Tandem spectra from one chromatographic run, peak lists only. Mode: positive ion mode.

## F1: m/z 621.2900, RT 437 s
619.4484 9
600.4398 8
595.2869 7
594.3077 11
594.2731 8
593.2769 21
575.2712 11
564.2812 7
563.2960 11
562.2892 36
561.2857 100
546.2549 6
535.2561 6
534.2632 8
533.2565 19
505.2277 10
493.2693 10
492.2547 8
487.2487 8
473.2383 15
462.2411 10
461.2297 12
460.2249 15
459.2187 9
447.2092 10
434.2481 7
420.2286 6
311.2952 7

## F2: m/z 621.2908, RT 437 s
619.4332 5
619.3229 4
594.2836 6
593.2857 14
592.2693 6
575.2637 6
564.2900 5
563.2932 15
562.2898 54
561.2877 100
547.2703 7
534.2604 8
533.2581 19
522.5930 4
506.2230 5
505.2237 9
492.2422 6
492.2115 5
491.2030 7
489.2694 4
487.2411 6
473.2357 8
462.2377 12
461.2296 13
460.2247 14
459.2168 7
447.2187 6
146.1167 4

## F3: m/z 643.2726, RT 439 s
641.5702 59
641.4319 62
613.8905 39
606.9078 39
597.2672 42
595.2502 39
576.8724 41
561.4321 45
540.2502 39
533.5107 60
507.3590 39
457.3248 48
437.1944 43
437.1556 42
402.1193 42
369.2955 39
369.2038 39
365.1328 62
362.9205 41
357.9214 49
352.7775 40
306.9012 40
295.1742 44
235.1303 39
226.9503 100
158.9675 66
135.0564 49
129.0687 41

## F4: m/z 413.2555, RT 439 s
411.4776 45
411.3392 100
411.2794 27
410.4691 38
401.6604 28
397.3403 28
392.3362 20
380.3506 21
379.3352 60
371.3281 30
369.3559 28
336.1810 20
243.2016 24
238.0948 28
227.1849 21
225.1674 21
217.1906 21
211.1406 20
201.1593 21
176.1137 22
173.1286 20
171.0320 21
163.1266 20
159.1145 29
157.0991 26
155.1577 20
150.0950 23
133.1022 20

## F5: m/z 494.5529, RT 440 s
492.5501 64
492.3051 18
455.1310 15
430.9190 23
430.1261 15
424.8238 16
394.3225 16
373.1533 17
367.1871 17
362.9269 25
357.1460 20
310.9908 17
279.2346 20
271.3188 15
270.3102 30
256.2630 21
243.2822 23
242.2843 24
236.1332 15
235.1555 17
227.0318 20
226.9499 100
222.1253 16
207.1019 20
195.1274 15
194.1269 35
158.9687 32
152.1284 15

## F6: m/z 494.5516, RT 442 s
492.5492 72
492.4159 18
492.3231 23
485.8438 20
471.7884 30
470.2434 24
460.2876 19
453.7757 20
453.3284 35
430.9093 32
420.8884 36
362.9297 61
332.8100 18
327.2129 28
298.9166 18
294.9412 18
270.3145 29
261.1739 19
242.2831 26
241.1294 20
239.1400 18
226.9509 100
207.0451 18
184.8974 18
179.1404 18
177.1559 20
158.9645 20
149.0931 31

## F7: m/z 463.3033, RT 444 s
461.3081 36
460.8080 41
441.2592 43
428.2271 52
423.0424 41
385.3542 42
351.1450 51
326.8957 43
285.2260 42
268.2914 45
263.1328 43
262.0072 48
259.0292 51
242.2863 100
240.1903 44
226.9460 32
224.0841 43
185.8618 51
185.0054 49
180.0923 64
171.1149 45
158.9663 42

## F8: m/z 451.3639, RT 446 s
449.3151 63
449.1955 63
448.3438 95
437.3990 55
434.9797 61
417.7320 84
413.2651 88
396.7790 56
383.2734 57
381.1838 64
368.8196 53
363.1652 64
330.9630 64
318.8765 53
288.9178 65
261.0244 85
260.8865 52
256.2616 57
250.8172 52
233.1322 59
228.2290 100
227.7661 69
203.0144 75
191.1049 53
190.9839 69
188.9879 93
178.9798 53
173.1303 60

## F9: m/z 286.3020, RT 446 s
284.2943 100
284.0398 3
244.9915 3
243.9957 3
227.1568 3
205.0386 3
177.1657 3
125.1301 3

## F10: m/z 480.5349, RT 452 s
478.3705 75
442.3305 80
441.3297 100
441.2930 66
435.2055 74
426.3817 74
413.2593 59
377.3401 61
376.2969 80
366.8665 74
349.1942 57
301.2230 87
283.2665 57
265.9462 64
228.2749 71
226.9473 72
207.0338 85
201.1252 75
171.1411 61

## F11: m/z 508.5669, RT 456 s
506.3114 33
505.3187 33
500.2816 37
491.3691 31
489.2360 37
488.8971 30
486.9495 31
471.8152 34
470.3507 31
470.0788 42
456.8390 36
441.3285 100
441.2990 34
437.2881 33
413.2827 55
376.8877 33
371.1601 50
369.1611 37
362.9312 30
311.0290 34
284.2980 67
276.9502 30
226.9520 85
226.1297 33
193.0503 30
188.1073 35
166.0910 34
139.0757 35

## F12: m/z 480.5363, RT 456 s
478.5253 52
478.4312 48
478.3187 51
477.3174 87
447.4226 58
443.2308 57
442.3010 77
441.3764 61
441.3335 100
441.2873 96
416.7698 60
413.2544 79
400.1852 78
371.1562 48
282.3125 68
280.2962 49
279.2275 53
173.0995 48
169.1938 66

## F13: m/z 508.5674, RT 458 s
506.5963 51
505.8037 58
501.3417 52
479.2370 47
475.3062 46
470.3896 45
468.3413 48
464.3140 45
463.3281 53
441.3195 47
430.8978 67
394.8835 46
374.8811 46
369.2674 54
325.8423 51
308.8830 54
306.8883 66
303.2574 47
300.3219 47
277.2223 46
258.8531 48
256.2913 58
252.8742 100
238.9089 52
234.1795 53
226.9496 48
184.8863 48
158.9637 49

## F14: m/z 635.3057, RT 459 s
633.4661 12
608.2876 13
607.2906 7
590.2824 8
589.2846 15
569.3788 11
564.3016 12
563.2938 33
562.2886 39
561.2822 100
535.2692 13
534.2549 7
533.2543 22
519.2343 7
498.8983 8
487.2465 8
461.2288 16
460.2224 11
459.2107 8
447.2210 8
430.9137 24
362.9258 53
337.2225 8
335.2168 7
294.9367 7
235.1309 8
226.9513 26
158.9643 10

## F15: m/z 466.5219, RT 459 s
464.1890 40
447.3779 45
443.9218 39
440.5357 39
424.3306 31
423.3180 25
421.1527 49
420.2015 43
374.3065 36
310.8600 32
307.2735 35
297.2354 43
296.3405 36
270.3161 100
262.9614 40
252.8770 68
243.2846 37
242.2837 72
228.9576 48
226.9545 76
214.2401 36
199.7750 59
192.1467 34
128.1045 44

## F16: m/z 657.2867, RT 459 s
654.5645 69
654.3914 43
629.3361 51
593.4918 45
591.4310 43
586.2773 92
585.2883 74
582.4015 49
540.2442 46
508.3621 46
496.3399 43
485.2022 47
483.3101 53
459.2152 42
456.8489 62
413.1769 60
343.1568 46
320.8622 48
319.1508 43
288.9352 56
264.1279 45
263.1293 54
258.8944 44
253.8782 47
252.8802 93
251.1203 41
226.9484 100
210.1203 54

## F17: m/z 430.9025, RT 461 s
429.3165 5
428.2298 9
411.3601 13
410.3345 7
363.0301 8
362.9288 6
320.8641 7
296.9342 7
294.9393 7
288.2359 7
257.1941 9
252.8744 7
240.0210 7
228.9581 6
227.9489 18
227.2237 7
226.9521 100
197.1286 8
185.1274 9
165.0897 7
159.1221 7
158.9640 23
107.0819 7
90.9765 10

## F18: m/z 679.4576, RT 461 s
677.4567 82
676.4767 33
676.3972 28
658.4112 32
645.4695 32
628.4541 30
559.3774 27
520.3663 64
519.3641 100
517.3810 44
488.3563 31
467.5538 26
466.5387 26
427.3276 28
404.9316 33
350.1618 30
321.1351 33
320.8663 31
314.2791 26
253.8914 35
249.1503 51
246.1341 27
226.9518 53
217.9446 26
214.8994 26
211.0653 29
150.0266 32
138.0215 26

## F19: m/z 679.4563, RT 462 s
677.4574 53
676.4601 32
646.4885 31
645.4598 20
644.3918 22
642.9156 21
598.6628 20
591.4141 20
570.4034 22
521.3809 38
520.3566 30
519.3671 100
493.2104 18
466.5270 29
448.8929 20
429.8446 19
349.1524 21
320.8779 25
313.0927 18
285.0915 20
281.0496 21
271.1285 23
226.9474 19
225.0770 24
203.0632 18
200.9500 20
183.1205 22
180.1003 23

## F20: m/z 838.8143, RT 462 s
835.5408 8
770.8439 12
760.8264 9
704.8703 8
702.8644 27
667.4039 7
634.8826 7
567.9390 6
567.8954 6
566.8812 13
505.2261 7
495.5736 9
465.3480 10
446.8920 7
437.3003 7
430.9126 17
388.8518 7
368.7747 6
362.9253 10
336.9324 9
311.9948 7
309.8260 8
304.1591 7
252.8804 7
252.8519 8
227.9530 6
226.9507 100
158.9658 9

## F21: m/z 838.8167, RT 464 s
813.2101 9
770.8658 13
763.2925 9
761.3966 9
703.8645 10
702.8630 30
684.4844 11
634.8619 15
618.8397 14
566.8875 17
545.1570 12
523.5932 10
522.6145 9
498.8985 14
445.1261 10
441.2921 9
439.2457 9
430.9050 20
400.9414 12
390.8549 9
362.9244 40
353.1091 15
306.8967 10
227.9629 9
226.9512 100
184.8887 9
177.0786 9
158.9606 23

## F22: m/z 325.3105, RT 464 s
301.8904 6
286.3059 4
285.2943 18
284.2927 100
257.2732 8
257.1583 9
158.9661 7
51.9126 7

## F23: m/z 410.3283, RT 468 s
407.3649 68
396.3675 80
395.3722 87
394.4018 84
393.3565 62
371.1684 66
344.8783 66
343.2228 61
332.1787 74
318.2870 72
317.2949 97
283.2434 78
274.2615 100
247.2563 64
239.1863 61
225.1626 72
211.1488 61
197.1372 70
191.1444 63
187.1439 66
173.1414 63
165.1615 61
150.1340 59
145.1026 66
142.0824 79
135.1171 63
109.1058 62
107.9675 59

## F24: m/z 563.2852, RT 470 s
560.3956 23
547.2764 21
538.3071 22
537.2841 32
536.7059 24
536.2745 52
535.3076 87
535.2655 100
534.2639 27
532.3527 21
520.2345 29
518.2576 21
517.2545 32
508.2780 21
478.2403 21
462.2385 36
448.2704 31
447.2188 65
436.2536 30
435.2520 47
434.2495 24
433.2308 28
433.2036 39
431.1876 22
430.9149 52
362.9275 57
294.9416 36
226.9520 92

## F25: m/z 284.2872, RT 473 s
266.2874 95
243.0829 67
217.1134 93
202.9694 74
192.8786 82
171.9098 100
149.9263 67

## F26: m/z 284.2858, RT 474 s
282.2802 85
266.2816 92
244.8875 77
243.8793 75
227.8640 92
216.9211 100
212.8801 92

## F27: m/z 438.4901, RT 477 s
436.3473 100
435.3542 62
371.4126 49
371.1633 99
369.1529 56
329.2422 56
321.8597 58
315.1511 60
298.1971 54
284.8224 74
282.3188 56
243.2863 50
242.2829 54
230.9859 57
184.8915 62

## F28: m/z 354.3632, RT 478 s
352.3506 17
338.3534 26
326.3384 23
285.3041 28
284.2915 100
268.2914 23
267.2917 25
228.0945 26
216.9232 20
183.8969 23
167.1290 26
120.1363 23
102.0880 24

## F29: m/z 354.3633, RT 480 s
352.3457 13
352.2199 12
337.3416 11
331.3191 15
314.1963 15
288.9222 14
286.3029 12
285.2957 34
284.2946 100
277.1065 13
269.2705 15
268.3177 11
217.0757 14
216.9199 15
200.1610 12
180.9054 11
158.9840 11
158.9614 14

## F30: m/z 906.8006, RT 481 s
904.5585 13
903.5977 12
903.5519 11
902.5943 13
838.8625 9
773.8875 11
702.8559 14
624.2775 14
567.8912 10
563.2565 12
562.4073 9
561.2604 9
536.2621 8
498.9089 20
489.4152 8
470.3714 10
469.3514 12
447.9064 9
430.9128 12
371.1635 11
362.9242 21
326.1869 10
294.9444 10
291.1182 9
249.1844 9
226.9508 100
180.1296 8
158.9688 17

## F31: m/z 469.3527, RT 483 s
467.7878 4
467.5369 64
467.2904 12
466.8138 4
466.5328 100
457.7627 4
455.6614 4
451.4016 5
425.2562 4
421.1698 6
404.3251 4
400.9980 4
393.8242 4
385.2138 5
298.8785 4
284.8239 4
280.8230 5
226.9458 4
215.1299 5
212.1016 4
200.9502 7
196.2074 4
184.8946 5
172.1163 5
161.0939 4
158.9613 4
143.1473 4
127.0728 4

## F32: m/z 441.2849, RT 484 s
439.5063 64
439.3532 6
439.2820 6
439.1972 3
438.7592 6
438.5054 100
438.2675 3
435.2269 5
425.4169 4
421.4238 4
398.3525 5
380.3934 4
372.1715 3
371.1532 4
366.2878 3
361.6666 3
316.1649 4
315.1580 6
307.1908 3
306.8908 4
179.8311 3
158.9666 4

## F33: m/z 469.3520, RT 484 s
467.7824 11
467.5381 77
467.3749 9
467.2910 9
466.5337 100
466.4728 9
466.4016 10
466.3285 13
466.2683 13
410.8714 12
399.2071 9
301.1785 8
268.9574 12
265.9628 11
252.8905 11
242.2903 9
222.8379 9
214.2524 10
172.8720 9

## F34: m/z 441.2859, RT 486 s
439.5042 71
439.2617 5
438.5025 100
423.3168 5
409.2827 4
406.2282 3
371.1591 5
336.8779 4
306.8933 5
276.0836 4
238.9106 4
226.9926 3
226.9492 7
158.9630 3

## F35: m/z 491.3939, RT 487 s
489.8112 67
489.4301 84
489.3221 65
488.8279 35
488.4617 28
488.3561 48
470.3897 31
451.3551 36
427.2122 39
427.1427 32
381.9355 30
366.7597 29
349.8076 27
325.2139 26
313.1106 42
294.9482 38
285.1018 28
270.3127 59
242.2829 100
223.0902 28
216.9195 53
213.7979 37
163.0730 32
149.0043 35
122.0923 35
118.9633 34
109.0683 29
108.9643 26

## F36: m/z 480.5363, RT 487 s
478.4250 15
478.3032 22
477.4895 17
477.3804 19
475.3563 16
461.1771 15
446.3291 16
444.2039 16
442.3590 45
441.3506 100
411.1676 17
367.9609 20
365.9397 19
365.2931 17
362.9685 17
352.9476 17
352.8467 15
300.3383 17
291.2428 14
277.8070 15
242.9563 15
226.9769 25
218.9456 15
158.9835 18
158.0487 17
149.1515 14
147.1310 16
133.0012 21

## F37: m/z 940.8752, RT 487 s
903.4272 8
865.6309 8
839.3801 8
722.7360 8
667.5330 9
634.9637 9
627.4788 8
613.5759 11
566.9622 14
523.6656 34
522.6601 100
520.6660 10
498.9648 8
473.2711 9
462.3324 10
430.9646 13
430.7362 9
407.1092 9
395.2013 9
352.8691 14
298.9567 9
294.9880 10
294.9641 8
275.2319 8
226.9780 30
216.9529 8
185.0825 9
158.9861 27

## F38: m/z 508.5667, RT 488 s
506.5113 21
506.4519 22
505.9412 14
505.8775 34
505.6103 16
474.5329 14
471.4248 15
470.4206 16
469.4239 53
466.1540 14
442.3532 41
441.3929 24
441.3502 100
441.2018 15
429.1397 16
405.8578 19
390.2162 14
377.8282 17
371.9240 14
306.9326 23
300.8116 17
290.8969 16
284.3246 20
283.1511 16
226.9792 28
226.2808 15
200.9757 14
158.9916 16

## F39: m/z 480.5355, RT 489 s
478.4303 12
477.5164 10
445.3254 16
442.3622 25
441.3517 100
439.1930 10
411.1683 12
282.3512 12
276.9688 10
252.9059 10
227.0240 10

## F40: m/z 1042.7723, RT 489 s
978.5406 9
906.9178 24
840.9681 9
838.9431 14
770.9561 15
755.5947 11
634.9547 11
620.5387 10
592.8853 11
582.3409 10
566.9559 10
535.9565 9
513.3531 8
502.9613 9
498.9741 12
431.9896 9
431.1460 10
430.9620 16
362.9699 48
347.0757 9
299.1603 9
294.9727 11
293.0056 9
280.0148 9
239.1051 11
226.9776 100
218.1305 9
158.9836 24

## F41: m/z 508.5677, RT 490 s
506.5637 53
506.3436 41
505.8322 22
505.3212 24
477.3011 21
469.3628 63
468.3695 21
451.7906 34
441.2950 100
439.1404 28
413.2877 25
397.2134 21
379.9084 24
368.9937 21
356.3831 21
306.8981 21
284.2896 35
256.3024 51
252.1948 21
242.2838 25
234.1922 24
229.1030 22
227.9597 21
226.9527 48
225.1824 21
205.0882 27
194.0503 25
158.9792 23

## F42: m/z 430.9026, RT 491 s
429.3697 5
429.2226 4
428.4271 4
414.3706 3
413.3682 3
412.3687 16
397.3490 8
393.3567 4
367.2063 3
344.3498 3
271.2078 3
249.1913 3
235.1769 3
228.1879 3
227.9541 4
227.1878 3
226.9513 100
211.1522 3
184.8866 4
183.1209 4
158.9650 12
157.1010 3
129.0732 3
95.0846 5

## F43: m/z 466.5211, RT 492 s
464.5206 73
464.3576 71
463.3331 75
463.2898 83
452.3487 79
447.3143 73
442.3394 77
430.9067 100
420.9661 96
397.3401 69
365.9449 96
362.9432 71
351.0039 77
350.9555 100
290.8575 81
268.3049 83
242.2867 98
236.1363 92
228.9553 71
226.9437 79
197.1344 96
162.9410 73
159.9594 81
90.9861 67

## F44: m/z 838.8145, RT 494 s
770.8488 15
720.9349 8
704.8704 7
703.8705 9
702.9768 6
702.8617 33
699.9064 6
636.8897 6
634.8734 37
567.8934 15
566.8875 32
510.7752 6
499.9012 8
498.9022 10
469.2589 6
459.3520 6
441.2916 11
430.9153 32
388.8706 6
363.9402 6
362.9283 12
294.9385 9
257.1138 6
242.9278 6
227.9529 10
226.9494 100
173.0836 6
158.9635 13

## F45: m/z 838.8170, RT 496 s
835.5846 12
770.8472 13
737.7823 10
704.6057 11
703.4174 9
702.8610 50
701.4603 16
636.8684 11
634.8708 47
566.8842 52
508.8022 8
498.9004 13
488.2410 9
469.3406 8
465.2232 16
444.8576 8
443.2931 8
431.9152 12
430.9100 26
401.2446 9
397.2160 8
362.9261 31
294.9451 13
242.9340 8
226.9505 100
200.9556 9
162.9965 8
158.9632 25

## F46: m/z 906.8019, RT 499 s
904.5949 14
903.5650 19
902.5806 16
838.8281 10
771.8580 10
770.8384 16
734.7719 10
702.8699 12
656.4396 9
635.8735 14
634.8781 22
626.2710 10
625.2831 11
624.2862 10
599.7095 9
594.3114 11
577.2770 9
540.7881 9
522.7657 9
498.8943 14
488.1924 11
431.9099 9
362.9226 31
321.2342 10
237.1152 9
228.9588 9
226.9515 100
158.9622 21

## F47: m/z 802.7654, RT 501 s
800.7524 9
800.6300 10
783.6678 8
735.4893 8
730.8599 8
703.8602 7
703.4959 8
667.4337 10
566.8683 24
527.3754 7
522.6022 8
498.8980 13
488.8521 11
456.7955 8
447.8932 8
431.9097 9
430.9041 13
429.0314 8
362.9417 13
362.9122 17
347.0834 9
305.1313 8
294.9397 18
252.8737 18
226.9516 100
214.0506 9
184.8914 11
158.9620 8

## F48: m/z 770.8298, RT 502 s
768.5065 6
768.4226 10
750.6257 6
704.6344 7
702.9802 6
702.8610 22
683.9630 7
657.2449 6
636.8802 7
634.8726 30
566.8856 33
555.4562 6
499.8865 10
498.9006 71
431.9209 9
430.9116 56
374.1982 7
362.9246 38
358.2361 8
313.1519 7
298.9120 11
297.1973 7
294.9410 7
294.1343 7
227.9507 9
226.9507 100
192.0306 8
158.9610 24

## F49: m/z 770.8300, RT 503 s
768.5075 11
768.2813 8
767.4758 9
767.3933 7
766.8641 9
749.6931 8
705.6188 7
705.5065 8
702.8488 25
701.7434 7
679.6801 8
648.9738 8
635.8724 9
634.8747 29
567.8857 13
566.8839 55
540.7733 8
498.8974 100
481.3116 8
430.9141 32
430.0827 8
362.9218 82
329.2415 8
294.9403 11
289.1918 9
262.1707 9
226.9502 65
158.9619 23

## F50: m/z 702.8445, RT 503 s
634.8828 14
566.8860 18
538.7780 10
530.3361 9
498.9719 10
498.9001 28
498.3941 9
496.1350 9
485.3021 12
437.3281 9
431.9167 20
431.1400 12
430.9109 100
425.3120 10
400.8092 9
364.9217 10
362.9245 36
352.8317 9
298.9152 10
292.9576 10
237.0903 10
235.1360 9
228.9643 9
226.9518 63
208.9444 11
176.9353 11
158.9637 37
141.1295 11

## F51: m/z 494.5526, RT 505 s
492.5489 11
492.4852 21
492.3608 18
491.5537 15
491.3733 15
476.0174 12
454.7901 15
450.4963 13
450.1837 12
418.0216 16
395.1677 21
380.7183 19
379.9174 11
362.9294 25
349.2227 14
324.0228 12
301.2327 13
300.3249 19
271.3170 12
270.3116 32
269.2961 13
262.2357 14
243.2833 26
242.2858 46
240.2332 19
226.9495 100
184.8861 11
172.0690 15

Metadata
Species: Cyanobacteria
Instrument: maXis
Preparation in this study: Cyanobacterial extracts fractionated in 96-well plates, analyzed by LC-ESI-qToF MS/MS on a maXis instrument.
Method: LC-ESI-qToF MS/MS, maXis
Study: Cyanobacteria
